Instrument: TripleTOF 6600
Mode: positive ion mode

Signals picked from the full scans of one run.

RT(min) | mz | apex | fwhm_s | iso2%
7.31 | 1122.525 | 2.5e3 | 4 | 22
7.31 | 589.912 | 2.0e3 | 3 | -
7.31 | 588.724 | 1.9e3 | 4 | -
7.31 | 382.170 | 1.6e3 | 4 | -
7.31 | 382.835 | 1.5e3 | 5 | -
7.31 | 588.223 | 1.4e3 | 3 | -
7.31 | 442.686 | 1.3e3 | 3 | -
7.31 | 699.344 | 1.3e3 | 4 | -
7.31 | 435.197 | 1.2e3 | 3 | -
7.31 | 699.510 | 1.2e3 | 4 | -
7.31 | 442.937 | 1.0e3 | 3 | -
7.32 | 479.282 | 1.3e3 | 4 | -
7.33 | 581.807 | 1.6e3 | 3 | -
7.35 | 689.357 | 7.6e3 | 3 | 9
7.35 | 345.183 | 5.2e3 | 3 | -
7.35 | 347.181 | 4.9e3 | 4 | -
7.35 | 561.254 | 1.8e3 | 3 | -
7.35 | 364.157 | 1.7e3 | 4 | -
7.35 | 445.709 | 1.2e3 | 4 | -
7.35 | 485.267 | 1.2e3 | 4 | -
7.36 | 738.306 | 2.4e3 | 4 | -
7.36 | 369.657 | 1.8e3 | 4 | -
7.36 | 643.317 | 1.7e3 | 4 | -
7.36 | 388.630 | 1.6e3 | 4 | -
7.39 | 533.310 | 2.8e3 | 3 | -
7.39 | 840.285 | 1.1e3 | 4 | -
7.40 | 181.024 | 7.5e3 | 9 | 43
7.40 | 710.314 | 1.0e3 | 4 | -
7.42 | 545.240 | 2.8e3 | 4 | -
7.42 | 547.238 | 1.3e3 | 3 | -
7.43 | 499.243 | 9.6e3 | 4 | -
7.43 | 661.866 | 8.9e3 | 4 | -
7.43 | 586.940 | 3.8e3 | 4 | -
7.43 | 510.233 | 2.7e3 | 4 | -
7.43 | 345.814 | 2.4e3 | 4 | -
7.43 | 672.855 | 1.9e3 | 4 | -
7.43 | 518.217 | 1.5e3 | 4 | -
7.43 | 738.701 | 1.1e3 | 4 | -
7.45 | 648.975 | 9.1e3 | 4 | -
7.45 | 650.969 | 7.9e3 | 3 | -
7.45 | 492.470 | 7.7e3 | 4 | -
7.45 | 492.721 | 7.5e3 | 4 | -
7.45 | 496.464 | 4.5e3 | 4 | -
7.45 | 488.975 | 2.5e3 | 4 | -
7.45 | 454.228 | 2.1e3 | 3 | -
7.45 | 674.314 | 2.1e3 | 3 | -
7.45 | 489.225 | 1.9e3 | 4 | -
7.45 | 496.211 | 1.6e3 | 3 | -
7.45 | 975.948 | 1.2e3 | 4 | -
7.46 | 656.293 | 6.1e3 | 4 | -
7.46 | 496.715 | 4.1e3 | 4 | -
7.46 | 661.615 | 3.9e3 | 4 | -
7.46 | 890.432 | 3.8e3 | 4 | -
7.46 | 650.320 | 3.4e3 | 4 | -
7.46 | 560.229 | 3.0e3 | 3 | -
7.46 | 972.956 | 2.2e3 | 5 | -
7.46 | 488.726 | 1.8e3 | 3 | -
7.46 | 470.763 | 1.5e3 | 4 | -
7.46 | 488.475 | 1.5e3 | 3 | -
7.47 | 580.377 | 9.8e3 | 4 | 7
7.47 | 653.676 | 7.6e3 | 4 | -
7.47 | 292.136 | 7.4e3 | 4 | -
7.47 | 490.760 | 7.2e3 | 3 | -
7.47 | 334.111 | 7.1e3 | 4 | -
7.47 | 490.510 | 7.0e3 | 3 | -
7.47 | 658.999 | 5.9e3 | 3 | -
7.47 | 494.753 | 3.7e3 | 3 | -
7.47 | 494.502 | 3.7e3 | 4 | -
7.47 | 182.079 | 3.5e3 | 4 | -
7.47 | 692.079 | 3.1e3 | 3 | -
7.47 | 433.698 | 2.8e3 | 4 | -
7.47 | 692.329 | 2.8e3 | 3 | -
7.47 | 342.098 | 2.8e3 | 4 | -
7.47 | 487.013 | 2.6e3 | 3 | -
7.47 | 887.946 | 2.6e3 | 4 | -
7.47 | 136.074 | 2.3e3 | 4 | -
7.47 | 487.264 | 2.3e3 | 3 | -
7.47 | 388.219 | 2.3e3 | 7 | -
7.47 | 633.264 | 2.3e3 | 4 | -
7.47 | 643.243 | 2.2e3 | 4 | -
7.47 | 691.830 | 2.0e3 | 4 | -
7.47 | 491.261 | 2.0e3 | 3 | -
7.47 | 486.766 | 1.9e3 | 3 | -
7.47 | 448.195 | 1.7e3 | 3 | -
7.47 | 972.525 | 1.6e3 | 3 | -
7.47 | 635.023 | 1.5e3 | 3 | -
7.47 | 486.515 | 1.5e3 | 3 | -
7.47 | 494.251 | 1.5e3 | 3 | -
7.47 | 650.655 | 1.5e3 | 4 | -
7.47 | 272.153 | 1.3e3 | 4 | -
7.47 | 651.248 | 1.3e3 | 3 | -
7.47 | 289.130 | 1.1e3 | 4 | -
7.47 | 866.387 | 1.1e3 | 4 | -
7.47 | 326.122 | 1.1e3 | 3 | -
7.47 | 688.315 | 1.1e3 | 3 | -
7.49 | 317.136 | 7.4e3 | 4 | -
7.49 | 592.302 | 5.2e3 | 4 | -
7.49 | 340.257 | 5.1e3 | 4 | -
7.49 | 288.128 | 3.6e3 | 4 | -
7.49 | 261.169 | 2.6e3 | 4 | -
7.49 | 519.705 | 2.4e3 | 4 | -
7.49 | 227.173 | 2.3e3 | 4 | -
7.49 | 588.318 | 2.3e3 | 4 | -
7.49 | 559.278 | 2.2e3 | 4 | -
7.49 | 238.166 | 2.1e3 | 4 | -
7.49 | 452.189 | 1.5e3 | 4 | -
7.49 | 295.163 | 1.4e3 | 4 | -
7.49 | 385.277 | 1.1e3 | 4 | -
7.49 | 553.317 | 1.0e3 | 3 | -
7.50 | 567.810 | 3.9e3 | 3 | -
7.50 | 389.520 | 2.5e3 | 4 | -
7.51 | 647.647 | 1.0e3 | 3 | -
7.53 | 515.705 | 2.3e3 | 4 | -
7.53 | 586.300 | 1.9e3 | 5 | -
7.53 | 586.050 | 1.3e3 | 3 | -
7.56 | 770.364 | 6.8e3 | 3 | -
7.56 | 770.111 | 4.3e3 | 3 | -
7.56 | 340.185 | 2.7e3 | 4 | -
7.56 | 777.936 | 2.0e3 | 3 | -
7.56 | 359.158 | 1.2e3 | 4 | -
7.57 | 881.438 | 5.4e3 | 4 | -
7.57 | 1017.488 | 3.1e3 | 4 | -
7.57 | 518.735 | 2.6e3 | 4 | -
7.57 | 685.989 | 2.5e3 | 3 | -
7.57 | 537.057 | 1.8e3 | 4 | -
7.57 | 689.324 | 1.8e3 | 4 | -
7.57 | 522.728 | 1.6e3 | 3 | -
7.57 | 691.312 | 1.6e3 | 4 | -
7.57 | 537.257 | 1.5e3 | 4 | -
7.57 | 522.980 | 1.4e3 | 3 | -
7.57 | 696.637 | 1.4e3 | 3 | -
7.57 | 671.069 | 1.3e3 | 4 | -
7.57 | 529.468 | 1.2e3 | 4 | -
7.57 | 536.856 | 1.2e3 | 3 | -
7.57 | 515.240 | 1.2e3 | 3 | -
7.57 | 675.061 | 1.1e3 | 3 | -
7.57 | 667.326 | 1.1e3 | 4 | -
7.58 | 627.793 | 3.6e3 | 4 | -
7.58 | 492.966 | 1.7e3 | 4 | -
7.58 | 496.710 | 1.0e3 | 5 | -
7.60 | 965.450 | 5.1e3 | 4 | -
7.60 | 649.301 | 2.7e3 | 4 | -
7.60 | 367.716 | 2.2e3 | 3 | -
7.60 | 651.297 | 2.0e3 | 4 | -
7.60 | 492.716 | 2.0e3 | 4 | -
7.60 | 656.621 | 1.5e3 | 4 | -
7.60 | 734.422 | 1.4e3 | 3 | -
7.60 | 746.104 | 1.3e3 | 4 | -
7.60 | 496.962 | 1.0e3 | 4 | -
7.60 | 746.354 | 1.0e3 | 3 | -
7.61 | 755.870 | 1.4e3 | 4 | -
7.63 | 290.084 | 8.0e3 | 4 | -
7.63 | 547.215 | 5.3e3 | 3 | -
7.63 | 274.105 | 3.2e3 | 4 | -
7.63 | 563.183 | 2.9e3 | 4 | -
7.63 | 247.073 | 2.8e3 | 4 | -
7.63 | 120.079 | 2.7e3 | 4 | -
7.63 | 275.102 | 2.6e3 | 4 | -
7.63 | 584.281 | 2.3e3 | 4 | 20
7.63 | 291.083 | 2.2e3 | 4 | -
7.63 | 263.121 | 2.0e3 | 4 | -
7.63 | 240.118 | 2.0e3 | 4 | -
7.63 | 219.077 | 1.9e3 | 4 | -
7.63 | 389.187 | 1.8e3 | 4 | -
7.63 | 166.084 | 1.7e3 | 4 | -
7.63 | 605.273 | 1.3e3 | 4 | -
7.63 | 549.201 | 1.3e3 | 3 | -
7.63 | 579.154 | 1.2e3 | 4 | -
7.63 | 301.068 | 1.1e3 | 5 | -
7.65 | 896.946 | 1.4e3 | 3 | -
7.68 | 639.301 | 6.5e3 | 5 | -
7.68 | 566.962 | 2.1e3 | 4 | -
7.68 | 439.186 | 1.4e3 | 3 | -
7.68 | 849.937 | 1.4e3 | 4 | -
7.69 | 328.140 | 6.1e3 | 4 | -
7.69 | 300.158 | 5.0e3 | 4 | -
7.69 | 413.236 | 4.8e3 | 4 | -
7.69 | 665.309 | 4.7e3 | 5 | 10
7.69 | 649.313 | 2.8e3 | 4 | -
7.69 | 336.127 | 2.6e3 | 4 | -
7.69 | 385.241 | 2.4e3 | 4 | -
7.69 | 621.319 | 2.3e3 | 5 | -
7.69 | 560.784 | 2.1e3 | 4 | -
7.69 | 286.164 | 1.8e3 | 4 | -
7.69 | 246.860 | 1.7e3 | 5 | -
7.69 | 302.158 | 1.7e3 | 4 | -
7.69 | 321.147 | 1.6e3 | 4 | -
7.69 | 317.164 | 1.5e3 | 5 | -
7.69 | 325.161 | 1.5e3 | 5 | -
7.69 | 188.069 | 1.5e3 | 4 | -
7.69 | 316.660 | 1.4e3 | 3 | -
7.69 | 637.966 | 1.2e3 | 4 | -
7.69 | 528.262 | 1.2e3 | 3 | -
7.69 | 430.262 | 1.1e3 | 5 | -
7.71 | 314.606 | 2.3e3 | 4 | -
7.72 | 285.630 | 3.3e3 | 4 | -
7.72 | 533.274 | 2.8e3 | 4 | -
7.72 | 283.633 | 2.2e3 | 3 | -
7.72 | 614.241 | 1.5e3 | 4 | -
7.72 | 302.606 | 1.4e3 | 3 | -
7.74 | 694.341 | 2.4e3 | 3 | -
7.74 | 694.090 | 1.6e3 | 3 | -
7.75 | 499.211 | 3.7e3 | 3 | -
7.75 | 740.330 | 3.2e3 | 4 | -
7.75 | 504.535 | 1.9e3 | 3 | -
7.75 | 494.225 | 1.7e3 | 5 | -
7.75 | 748.316 | 1.5e3 | 4 | -
7.75 | 486.562 | 1.4e3 | 3 | -
7.76 | 413.208 | 1.1e3 | 4 | -
7.78 | 476.950 | 8.8e3 | 4 | -
7.78 | 477.201 | 6.4e3 | 4 | -
7.78 | 459.974 | 6.1e3 | 4 | -
7.78 | 816.422 | 5.8e3 | 4 | -
7.78 | 469.461 | 5.7e3 | 4 | -
7.78 | 944.907 | 5.7e3 | 4 | -
7.78 | 635.262 | 5.3e3 | 4 | -
7.78 | 613.968 | 5.1e3 | 3 | -
7.78 | 460.224 | 5.0e3 | 4 | -
7.78 | 463.470 | 4.9e3 | 4 | -
7.78 | 621.286 | 4.5e3 | 4 | -
7.78 | 469.711 | 4.5e3 | 4 | -
7.78 | 467.463 | 4.3e3 | 4 | -
7.78 | 469.213 | 4.3e3 | 4 | -
7.78 | 476.699 | 4.1e3 | 4 | -
7.78 | 463.721 | 4.0e3 | 4 | -
7.78 | 936.481 | 4.0e3 | 4 | -
7.78 | 674.364 | 3.9e3 | 4 | -
7.78 | 947.919 | 3.9e3 | 4 | -
7.78 | 947.473 | 3.7e3 | 4 | -
7.78 | 468.962 | 3.7e3 | 4 | -
7.78 | 573.318 | 3.7e3 | 4 | -
7.78 | 467.212 | 3.0e3 | 4 | -
7.78 | 569.252 | 2.9e3 | 4 | -
7.78 | 629.938 | 2.8e3 | 4 | -
7.78 | 952.398 | 2.6e3 | 4 | -
7.78 | 955.902 | 2.5e3 | 3 | -
7.78 | 897.954 | 2.4e3 | 4 | -
7.78 | 967.979 | 2.3e3 | 6 | -
7.78 | 944.408 | 2.3e3 | 4 | -
7.78 | 480.692 | 2.3e3 | 4 | -
7.78 | 931.427 | 2.2e3 | 4 | -
7.78 | 520.744 | 2.2e3 | 4 | -
7.78 | 640.256 | 2.0e3 | 3 | -
7.78 | 474.251 | 1.9e3 | 4 | -
7.78 | 765.898 | 1.9e3 | 4 | -
7.78 | 962.894 | 1.8e3 | 3 | -
7.78 | 960.380 | 1.7e3 | 3 | -
7.78 | 1139.549 | 1.7e3 | 4 | -
7.78 | 634.279 | 1.7e3 | 4 | -
7.78 | 632.278 | 1.7e3 | 3 | -
7.78 | 825.874 | 1.6e3 | 4 | -
7.78 | 973.895 | 1.5e3 | 2 | -
7.78 | 951.916 | 1.5e3 | 3 | -
7.78 | 971.392 | 1.5e3 | 3 | -
7.78 | 965.902 | 1.5e3 | 4 | -
7.78 | 633.277 | 1.4e3 | 4 | -
7.78 | 971.880 | 1.2e3 | 3 | -
7.78 | 807.407 | 1.2e3 | 4 | -
7.78 | 650.260 | 1.2e3 | 3 | -
7.78 | 670.335 | 1.2e3 | 3 | -
7.78 | 460.726 | 1.0e3 | 3 | -
7.78 | 465.467 | 1.0e3 | 3 | -
7.78 | 603.086 | 1.0e3 | 4 | -
7.79 | 480.943 | 4.3e3 | 4 | -
7.79 | 645.652 | 3.7e3 | 10 | -
7.79 | 481.194 | 3.5e3 | 4 | -
7.79 | 482.823 | 2.7e3 | 3 | 28
7.79 | 432.538 | 2.2e3 | 4 | -
7.79 | 421.219 | 2.1e3 | 4 | -
7.79 | 640.318 | 2.0e3 | 3 | -
7.79 | 441.798 | 1.9e3 | 4 | -
7.79 | 500.836 | 1.6e3 | 4 | -
7.79 | 437.863 | 1.5e3 | 4 | -
7.79 | 645.322 | 1.4e3 | 3 | -
7.79 | 419.888 | 1.2e3 | 3 | -
7.81 | 642.832 | 8.6e3 | 4 | -
7.81 | 434.213 | 7.7e3 | 4 | -
7.81 | 439.536 | 3.9e3 | 3 | -
7.81 | 650.815 | 3.5e3 | 3 | -
7.81 | 490.245 | 2.0e3 | 3 | -
7.81 | 429.552 | 1.9e3 | 4 | -
7.81 | 428.886 | 1.9e3 | 4 | -
7.81 | 439.200 | 1.8e3 | 3 | -
7.81 | 658.298 | 1.6e3 | 5 | -
7.81 | 659.299 | 1.4e3 | 3 | -
7.81 | 653.314 | 1.3e3 | 8 | -
7.82 | 427.141 | 4.8e3 | 4 | -
7.82 | 640.207 | 2.9e3 | 4 | -
7.82 | 416.492 | 2.7e3 | 3 | -
7.83 | 181.023 | 5.0e3 | 4 | -
7.83 | 632.224 | 4.4e3 | 4 | -
7.83 | 417.156 | 3.4e3 | 4 | -
7.83 | 639.705 | 1.4e3 | 3 | -
7.83 | 683.680 | 1.1e3 | 12 | -
7.85 | 781.706 | 2.8e3 | 4 | -
7.85 | 699.144 | 2.0e3 | 3 | -
7.86 | 667.134 | 2.6e3 | 3 | -
7.86 | 667.336 | 2.6e3 | 3 | -
7.86 | 667.536 | 1.8e3 | 3 | -
7.86 | 540.276 | 1.3e3 | 3 | -
7.86 | 833.917 | 1.3e3 | 3 | -
7.86 | 644.289 | 1.1e3 | 6 | -
7.87 | 1095.505 | 8.4e3 | 4 | -
7.87 | 384.430 | 7.4e3 | 4 | -
7.87 | 383.815 | 6.5e3 | 4 | -
7.87 | 575.219 | 5.0e3 | 4 | -
7.87 | 648.296 | 4.2e3 | 4 | -
7.87 | 383.931 | 4.0e3 | 4 | -
7.87 | 388.678 | 3.9e3 | 4 | -
7.87 | 373.829 | 3.6e3 | 4 | -
7.87 | 373.164 | 3.5e3 | 4 | -
7.87 | 392.420 | 3.1e3 | 4 | -
7.87 | 448.215 | 2.9e3 | 4 | -
7.87 | 394.484 | 2.7e3 | 4 | -
7.87 | 561.225 | 2.7e3 | 4 | -
7.87 | 389.158 | 2.5e3 | 4 | -
7.87 | 529.546 | 2.5e3 | 4 | -
7.87 | 524.222 | 2.3e3 | 4 | -
7.87 | 574.713 | 2.3e3 | 4 | -
7.87 | 831.783 | 2.1e3 | 4 | -
7.87 | 831.384 | 2.1e3 | 4 | -
7.87 | 534.537 | 2.0e3 | 4 | -
7.87 | 831.586 | 2.0e3 | 4 | -
7.87 | 1054.496 | 2.0e3 | 3 | -
7.87 | 795.372 | 1.9e3 | 5 | -
7.87 | 380.669 | 1.9e3 | 4 | -
7.87 | 498.245 | 1.8e3 | 4 | -
7.87 | 753.507 | 1.8e3 | 4 | -
7.87 | 778.849 | 1.7e3 | 3 | -
7.87 | 570.236 | 1.7e3 | 3 | -
7.87 | 391.668 | 1.6e3 | 4 | -
7.87 | 397.412 | 1.6e3 | 4 | -
7.87 | 641.091 | 1.5e3 | 3 | -
7.87 | 380.919 | 1.5e3 | 4 | -
7.87 | 401.405 | 1.4e3 | 4 | -
7.87 | 518.899 | 1.3e3 | 3 | -
7.87 | 521.222 | 1.2e3 | 3 | -
7.87 | 389.487 | 1.1e3 | 4 | -
7.87 | 401.153 | 1.0e3 | 3 | -
7.89 | 774.843 | 9.2e3 | 4 | -
7.89 | 391.919 | 8.6e3 | 4 | -
7.89 | 556.254 | 7.8e3 | 4 | -
7.89 | 392.170 | 7.3e3 | 4 | -
7.89 | 583.244 | 5.1e3 | 4 | -
7.89 | 782.331 | 5.0e3 | 3 | -
7.89 | 673.331 | 4.9e3 | 4 | -
7.89 | 384.680 | 4.9e3 | 4 | -
7.89 | 384.179 | 4.7e3 | 4 | -
7.89 | 564.251 | 3.7e3 | 4 | -
7.89 | 1154.537 | 2.7e3 | 4 | -
7.89 | 777.849 | 2.5e3 | 3 | -
7.89 | 785.834 | 2.3e3 | 4 | -
7.89 | 801.305 | 2.0e3 | 3 | -
7.89 | 393.253 | 1.9e3 | 4 | -
7.89 | 547.248 | 1.9e3 | 4 | -
7.89 | 698.835 | 1.8e3 | 4 | -
7.89 | 1163.018 | 1.4e3 | 3 | -
7.89 | 540.194 | 1.4e3 | 4 | -
7.89 | 797.325 | 1.4e3 | 4 | -
7.89 | 558.249 | 1.4e3 | 4 | -
7.89 | 397.663 | 1.3e3 | 4 | -
7.89 | 399.808 | 1.3e3 | 4 | -
7.89 | 800.320 | 1.2e3 | 3 | -
7.90 | 466.013 | 9.0e3 | 4 | -
7.90 | 585.505 | 8.6e3 | 4 | -
7.90 | 577.770 | 8.1e3 | 4 | -
7.90 | 723.872 | 5.2e3 | 4 | -
7.90 | 964.493 | 5.2e3 | 3 | -
7.90 | 468.805 | 5.0e3 | 4 | -
7.90 | 469.007 | 5.0e3 | 4 | -
7.90 | 780.336 | 4.4e3 | 4 | -
7.90 | 466.214 | 4.4e3 | 4 | -
7.90 | 462.815 | 3.8e3 | 4 | -
7.90 | 469.208 | 3.7e3 | 4 | -
7.90 | 723.620 | 3.6e3 | 4 | -
7.90 | 463.017 | 3.4e3 | 3 | -
7.90 | 591.747 | 2.9e3 | 3 | -
7.90 | 783.010 | 2.9e3 | 3 | -
7.90 | 595.243 | 2.6e3 | 4 | -
7.90 | 787.997 | 2.4e3 | 3 | -
7.90 | 466.413 | 2.3e3 | 3 | -
7.90 | 591.499 | 2.3e3 | 3 | -
7.90 | 595.493 | 2.2e3 | 3 | -
7.90 | 462.617 | 2.2e3 | 3 | -
7.90 | 469.408 | 2.2e3 | 3 | -
7.90 | 793.320 | 2.2e3 | 4 | -
7.90 | 760.315 | 2.1e3 | 3 | -
7.90 | 733.359 | 2.1e3 | 4 | -
7.90 | 463.216 | 1.9e3 | 3 | -
7.90 | 468.606 | 1.9e3 | 3 | -
7.90 | 783.674 | 1.7e3 | 3 | -
7.90 | 462.416 | 1.7e3 | 3 | -
7.90 | 729.367 | 1.6e3 | 3 | -
7.90 | 768.700 | 1.4e3 | 3 | -
7.90 | 733.610 | 1.3e3 | 2 | -
7.90 | 793.654 | 1.3e3 | 3 | -
7.90 | 594.992 | 1.1e3 | 3 | -
7.90 | 785.012 | 1.1e3 | 3 | -
7.92 | 784.378 | 5.1e3 | 4 | -
7.92 | 759.356 | 1.1e3 | 7 | -
